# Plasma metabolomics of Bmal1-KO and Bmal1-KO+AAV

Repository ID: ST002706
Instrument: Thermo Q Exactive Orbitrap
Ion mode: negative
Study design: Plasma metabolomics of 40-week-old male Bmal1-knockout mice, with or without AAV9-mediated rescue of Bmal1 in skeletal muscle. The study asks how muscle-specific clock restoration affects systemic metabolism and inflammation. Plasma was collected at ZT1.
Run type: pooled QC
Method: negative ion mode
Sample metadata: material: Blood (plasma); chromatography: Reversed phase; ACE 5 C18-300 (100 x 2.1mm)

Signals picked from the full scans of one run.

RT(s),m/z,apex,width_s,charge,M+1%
164,114.020,2.8e4,9,-,-
165,92.007,7.5e4,6,-,-
165,224.999,2.5e4,9,-,-
166,146.966,3.5e4,47,-,-
167,100.004,5.7e4,50,-,-
171,92.006,6.9e4,2,-,-
173,92.006,7.3e4,2,-,-
175,149.937,3.3e4,134,-,-
175,248.919,2.1e4,52,-,-
175,92.007,7.1e4,5,-,-
175,200.933,2.0e4,217,-,-
177,144.943,3.3e4,219,-,-
179,102.948,5.5e4,251,-,-
179,90.992,3.8e4,3,-,-
181,100.985,4.8e4,94,-,-
181,316.947,8.7e4,66,-,-
182,89.991,8.1e4,71,-,-
182,193.926,2.6e4,54,-,-
182,92.006,6.7e4,3,-,-
186,93.007,3.5e4,9,-,-
186,137.035,2.5e4,5,-,-
187,378.918,3.2e4,49,-,-
189,92.007,7.0e4,7,-,-
190,446.904,2.0e4,50,-,-
191,294.953,2.4e4,51,-,-
191,92.006,6.7e4,4,-,-
193,306.921,2.4e4,64,-,-
195,384.935,3.5e4,50,-,-
195,93.007,3.3e4,6,-,-
195,326.903,2.6e4,51,-,-
196,240.911,2.7e4,171,-,-
197,92.007,7.0e4,5,-,-
198,238.091,5.6e4,5,1,14
199,452.923,2.6e4,49,-,-
199,92.006,6.7e4,2,-,-
200,196.940,2.8e4,215,-,-
202,394.890,2.1e4,48,-,-
203,92.007,6.8e4,3,-,-
205,93.007,3.7e4,6,-,-
205,238.931,3.3e4,64,-,-
206,145.931,2.7e4,237,-,-
210,92.007,7.1e4,5,-,-
210,89.991,7.7e4,14,-,-
210,179.936,4.5e4,218,-,-
211,310.931,5.1e4,52,-,-
211,197.940,2.5e4,219,-,-
214,172.940,1.9e4,139,-,-
214,92.007,7.0e4,8,-,-
215,224.999,4.0e4,9,-,-
215,93.007,3.3e4,23,-,-
216,220.939,1.2e5,198,-,-
216,344.043,2.2e4,7,-,-
216,163.040,1.9e4,5,-,-
216,249.057,9.9e4,6,-,-
216,232.092,2.6e4,5,-,-
216,331.008,2.1e4,5,-,-
216,284.084,1.8e4,3,-,-
216,276.056,6.1e4,6,-,-
216,202.082,3.4e4,5,-,-
216,119.947,3.4e4,75,-,-
216,525.118,2.1e4,5,-,-
216,271.064,1.6e5,4,-,-
216,383.122,1.1e5,3,1,19
216,238.025,8.3e4,5,1,11
216,332.016,8.1e4,5,1,4
216,265.044,6.6e4,4,1,11
216,310.024,5.5e4,5,1,12
216,174.002,5.4e4,6,-,-
216,417.144,4.8e4,4,1,6
216,292.080,2.9e4,4,-,-
216,457.131,2.9e4,5,-,-
216,169.060,2.8e4,5,-,-
216,353.998,2.5e4,6,-,-
216,340.024,1.9e4,5,-,-
217,185.083,1.5e5,5,-,-
217,110.970,1.4e5,210,-,-
217,300.067,4.7e4,5,1,19
217,146.983,3.0e4,7,-,-
217,282.074,2.6e4,5,-,-
217,405.118,2.5e4,3,-,-
217,463.150,2.4e4,5,-,-
217,156.076,2.2e4,4,-,-
217,394.158,1.9e4,3,-,-
217,298.100,5.7e4,5,1,7
217,270.048,5.6e4,5,-,-
217,253.071,3.6e4,5,-,-
217,411.124,3.1e4,5,1,10
217,202.049,2.9e4,5,-,-
217,208.068,6.1e4,5,-,-
217,384.031,5.8e4,7,-,-
217,390.049,5.5e4,7,1,13
217,240.022,2.9e4,4,-,-
217,325.996,2.9e4,5,-,-
218,312.032,3.2e4,6,-,-
218,264.028,2.8e4,6,-,-
218,294.047,2.3e4,5,-,-
218,270.035,1.9e4,6,-,-
218,157.012,1.8e5,28,-,-
219,84.990,4.9e4,299,-,-
219,86.986,1.9e4,9,-,-
219,100.004,5.3e4,14,-,-
220,92.006,6.5e4,2,-,-
221,92.006,6.6e4,2,-,-
224,92.006,6.9e4,6,-,-
226,170.941,5.7e4,251,-,-
227,100.004,5.0e4,8,-,-
229,89.991,8.1e4,33,-,-
229,93.007,3.1e4,1,-,-
231,92.006,7.5e4,8,-,-
233,239.903,2.6e4,203,-,-
234,144.975,2.0e4,206,-,-
236,93.007,3.3e4,8,-,-
238,99.008,3.3e4,118,-,-
238,93.007,3.4e4,3,-,-
239,258.915,5.0e4,163,-,-
239,92.006,6.5e4,3,-,-
239,304.914,1.9e4,162,-,-
240,92.007,7.3e4,2,-,-
241,93.007,3.1e4,1,-,-
242,92.006,6.9e4,1,-,-
243,222.096,1.0e5,6,-,-
243,290.084,2.0e4,5,-,-
244,92.007,7.0e4,3,-,-
246,92.006,6.6e4,1,-,-
247,346.013,3.0e4,6,-,-
247,200.009,8.2e4,5,-,-
247,202.006,2.6e4,5,-,-
247,92.006,7.1e4,3,-,-
247,272.008,3.8e4,5,-,-
248,227.028,5.4e4,5,-,-
248,307.091,2.8e4,4,-,-
248,278.025,8.5e4,5,1,11
248,211.042,5.6e4,6,1,17
248,144.055,2.6e4,5,-,-
250,89.991,8.1e4,37,-,-
250,238.091,3.8e4,5,-,-
251,92.007,7.3e4,7,-,-
252,93.007,3.4e4,20,-,-
258,180.899,3.6e4,161,-,-
259,92.006,6.7e4,3,-,-
261,90.027,2.1e4,12,-,-
262,92.006,7.1e4,4,-,-
263,90.992,4.0e4,62,-,-
264,164.957,5.3e4,313,-,-
266,92.006,6.8e4,3,-,-
267,199.936,1.9e4,206,-,-
269,92.006,7.0e4,5,-,-
270,312.942,3.0e4,210,-,-
274,183.027,2.6e4,6,-,-
278,92.007,7.2e4,13,-,-
282,96.969,1.6e5,301,-,-
282,310.931,5.3e4,162,-,-
282,188.933,3.0e4,220,-,-
283,93.007,3.8e4,23,-,-
291,72.992,4.2e4,60,-,-
291,93.007,3.4e4,4,-,-
292,326.903,2.9e4,161,-,-
294,154.946,2.1e4,210,-,-
295,92.007,7.6e4,17,-,-
295,93.007,3.6e4,4,-,-
298,93.007,3.5e4,2,-,-
301,93.007,3.5e4,4,-,-
302,92.006,6.8e4,2,-,-
303,131.035,7.8e4,7,1,4
305,299.918,1.9e4,163,-,-
305,92.007,6.7e4,2,-,-
307,92.006,6.7e4,4,-,-
309,93.007,3.3e4,8,-,-
309,294.953,2.5e4,161,-,-
314,92.006,7.2e4,5,-,-
314,93.007,3.8e4,6,-,-
315,100.985,4.9e4,137,-,-
317,93.007,3.6e4,19,-,-
321,392.124,3.3e4,8,-,-
321,330.132,3.0e4,9,-,-
322,365.105,1.6e5,9,1,18
322,207.088,8.0e4,9,-,-
322,443.121,6.6e4,9,1,21
322,144.066,3.9e4,7,-,-
324,89.991,8.4e4,57,-,-
324,92.006,7.3e4,26,-,-
326,156.975,5.0e4,239,-,-
328,99.008,3.1e4,13,-,-
328,394.890,2.2e4,160,-,-
329,446.904,2.3e4,132,-,-
332,235.926,1.1e5,232,-,-
336,90.992,4.0e4,45,-,-
338,536.896,1.9e4,142,-,-
341,89.991,7.3e4,24,-,-
342,116.983,3.7e4,209,-,-
344,424.920,2.6e4,145,-,-
345,92.006,7.0e4,3,-,-
345,93.007,3.6e4,13,-,-
346,92.007,6.9e4,5,-,-
346,128.035,6.9e4,6,-,-
347,72.992,6.5e4,13,-,-
347,318.062,2.3e4,6,-,-
347,250.075,7.5e4,6,1,12
349,72.992,8.2e4,2,-,-
350,311.044,3.9e4,5,1,13
